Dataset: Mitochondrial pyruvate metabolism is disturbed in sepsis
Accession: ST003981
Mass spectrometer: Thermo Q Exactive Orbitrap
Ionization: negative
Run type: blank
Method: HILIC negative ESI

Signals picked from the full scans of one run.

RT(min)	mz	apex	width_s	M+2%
23.17	226.152	9.7e5	19	-
23.17	497.323	5.7e5	17	-
23.17	271.165	5.7e5	38	-
23.18	260.149	1.1e7	19	-
23.18	226.139	2.8e6	13	-
23.18	226.140	2.6e6	14	-
23.18	513.318	3.7e5	18	-
23.18	326.068	3.5e5	11	-
23.19	450.296	6.1e5	11	-
23.19	336.147	3.9e5	15	-
23.20	437.222	6.0e5	17	-
23.20	508.347	5.6e5	16	-
23.21	328.248	1.1e6	24	-
23.21	226.154	6.9e5	16	-
23.21	226.133	5.7e5	8	-
23.21	215.092	4.3e5	34	-
23.21	509.287	3.2e5	8	-
23.22	271.246	1.1e6	18	-
23.23	580.433	6.3e5	13	-
23.24	507.344	1.9e6	17	-
23.24	354.063	1.1e6	14	-
23.24	226.156	3.7e5	10	-
23.25	353.279	8.3e6	20	-
23.25	223.145	5.2e6	20	-
23.25	129.092	2.0e6	48	-
23.25	244.985	4.5e5	14	-
23.26	226.150	2.5e6	10	-
23.26	201.113	1.9e6	24	-
23.26	172.134	5.2e5	26	-
23.27	262.180	8.9e5	40	-
23.28	270.243	6.0e6	21	-
23.31	271.154	9.8e5	24	-
23.31	226.140	9.8e5	7	-
23.31	283.137	5.9e5	16	-
23.31	369.274	3.2e5	13	-
23.32	244.118	1.5e6	25	-
23.32	539.334	6.5e5	18	-
23.32	164.084	3.5e5	16	-
23.32	372.201	1.1e6	23	-
23.32	348.156	3.9e5	28	-
23.33	195.102	3.8e5	94	-
23.33	342.154	3.7e5	114	-
23.33	225.160	3.4e5	45	-
23.34	282.134	3.8e6	16	-
23.34	325.175	7.3e5	18	-
23.34	315.118	7.3e5	16	-
23.34	225.100	7.0e5	15	-
23.34	283.165	3.4e5	18	-
23.35	179.108	3.4e5	30	-
23.36	180.103	2.5e6	17	-
23.36	300.144	1.1e6	59	-
23.40	301.212	1.4e6	24	-
23.40	224.092	1.4e6	16	-
23.40	241.192	9.9e5	34	-
23.41	210.113	6.0e6	18	-
23.41	338.268	3.6e5	15	-
23.41	373.233	3.4e5	21	-
23.42	229.071	3.4e5	28	-
23.42	226.152	3.3e5	9	-
23.44	298.165	1.7e6	67	-
23.44	211.117	8.1e5	16	-
23.47	198.088	7.2e5	13	-
23.47	130.087	3.8e5	62	-
23.48	314.196	2.5e6	21	-
23.48	258.170	1.0e6	26	-
23.49	314.160	1.4e6	67	-
23.50	244.155	5.4e6	21	-
23.50	139.076	5.2e6	19	-
23.50	283.103	2.6e6	121	-
23.50	282.206	1.7e6	35	-
23.50	185.118	8.7e5	29	-
23.50	334.177	4.0e5	76	-
23.50	215.184	3.7e5	188	-
23.53	379.295	1.2e6	18	-
23.56	359.253	3.9e5	51	-
23.57	215.128	4.9e6	16	-
23.57	196.098	2.3e6	28	-
23.57	251.116	9.0e5	16	-
23.57	207.122	4.1e5	19	-
23.59	283.238	8.2e5	32	-
23.60	343.258	2.7e6	32	-
23.60	329.207	5.9e5	21	-
23.60	319.214	3.6e5	21	-
23.61	339.300	1.3e6	28	-
23.61	375.277	6.0e5	25	-
23.61	221.129	4.8e5	22	-
23.62	206.118	3.2e6	20	-
23.62	267.179	2.3e6	17	-
23.63	323.196	3.5e5	41	-
23.64	226.150	4.5e5	15	-
23.66	266.175	1.4e7	17	-
23.66	156.103	1.3e7	40	-
23.66	127.113	1.8e6	15	-
23.66	168.139	1.1e6	29	-
23.66	332.162	5.7e5	18	-
23.66	273.181	4.5e5	26	-
23.67	226.139	4.4e5	25	-
23.69	238.108	1.2e6	22	-
23.69	284.113	4.6e5	23	-
23.70	212.165	8.6e6	26	-
23.71	313.248	3.6e5	32	-
23.74	340.211	1.5e7	49	2
23.74	223.082	1.5e6	144	-
23.74	213.169	1.1e6	24	-
23.74	343.185	7.9e5	16	-
23.74	385.269	4.6e5	28	-
23.74	273.189	4.1e5	37	-
23.74	265.131	3.3e5	14	-
23.75	316.167	9.5e5	20	-
23.76	411.321	1.2e6	18	-
23.76	295.201	8.4e5	32	-
23.76	252.087	6.6e5	14	-
23.78	264.123	1.6e6	21	-
23.78	322.164	4.1e5	19	-
23.79	220.097	2.0e6	14	-
23.80	207.150	3.1e6	29	-
23.80	224.165	1.4e6	35	-
23.80	208.098	9.6e5	37	-
23.81	287.196	8.8e5	25	-
23.81	355.222	4.7e5	24	-
23.81	357.274	3.6e5	56	-
23.84	467.312	4.8e5	11	-
23.84	254.158	4.7e5	26	-
23.85	399.322	4.6e6	29	-
23.85	276.136	5.7e5	12	-
23.85	211.097	3.8e5	21	-
23.86	123.082	1.4e6	15	-
23.86	142.095	9.5e5	29	-
23.86	343.222	4.4e5	19	-
23.87	270.134	6.6e6	22	-
23.87	209.067	4.5e6	133	-
23.87	253.155	3.2e6	28	-
23.87	184.098	2.6e6	20	-
23.87	169.123	1.3e6	14	-
23.87	269.194	3.7e5	24	-
23.87	327.227	3.3e5	13	-
23.89	213.113	7.5e6	13	-
23.90	400.325	1.1e6	29	-
23.90	243.170	3.9e5	56	-
23.91	510.328	3.3e5	10	-
23.92	300.180	9.4e6	17	-
23.92	260.149	7.0e6	14	-
23.92	225.113	6.7e5	29	-
23.93	242.175	8.4e6	19	-
23.93	242.132	1.1e6	3	-
23.94	222.149	2.9e6	24	-
23.94	274.129	1.3e6	28	-
23.94	285.254	7.1e5	20	-
23.94	179.035	3.8e5	35	-
23.94	104.043	3.2e5	14	-
23.95	313.212	2.9e6	21	-
23.95	216.132	3.6e5	12	-
23.95	330.154	3.3e5	14	-
23.96	242.132	2.0e6	3	-
23.96	582.449	7.6e5	10	-
23.96	299.233	6.9e5	25	-
23.97	206.155	3.9e5	26	-
23.98	327.264	1.3e6	21	-
23.99	270.091	1.4e6	129	-
23.99	241.127	3.6e5	14	-
23.99	209.137	3.4e5	11	-
23.99	225.096	3.2e5	11	-
24.00	196.134	6.5e6	18	-
24.00	282.170	3.0e6	37	-
24.00	140.108	1.9e6	17	-
24.00	114.092	1.7e6	21	-
24.00	270.087	1.7e6	133	-
24.00	241.155	5.4e5	76	-
24.00	242.151	5.4e5	4	-
24.00	152.144	5.1e5	15	-
24.00	210.066	4.2e5	129	-
24.00	343.063	4.0e5	15	-
24.01	483.307	1.8e6	13	-
24.01	485.322	1.3e6	15	-
24.01	192.139	1.1e6	32	-
24.01	487.292	6.7e5	11	-
24.01	316.138	3.4e5	22	-
24.02	244.143	3.1e6	16	-
24.02	242.134	2.1e6	15	-
24.02	197.137	7.5e5	17	-
24.02	127.001	3.6e5	13	-
24.03	224.092	2.5e6	15	-
24.03	324.141	1.6e6	14	-
24.03	278.115	5.6e5	21	-
24.03	304.175	3.5e5	12	-
24.04	328.267	3.2e5	9	-
24.05	295.173	2.8e6	15	-
24.05	243.136	1.7e6	16	-
24.05	537.318	1.6e6	13	-
24.05	272.149	1.6e6	21	-
24.05	557.345	9.7e5	16	-
24.05	302.232	7.4e5	38	-
24.05	453.217	7.3e5	14	-
24.05	507.269	6.8e5	12	-
24.05	283.173	5.5e5	40	-
24.05	422.202	5.3e5	19	-
24.05	370.185	4.8e5	45	-
24.05	542.353	3.5e5	8	-
24.05	221.081	3.5e5	33	-
24.05	327.116	3.3e5	9	-
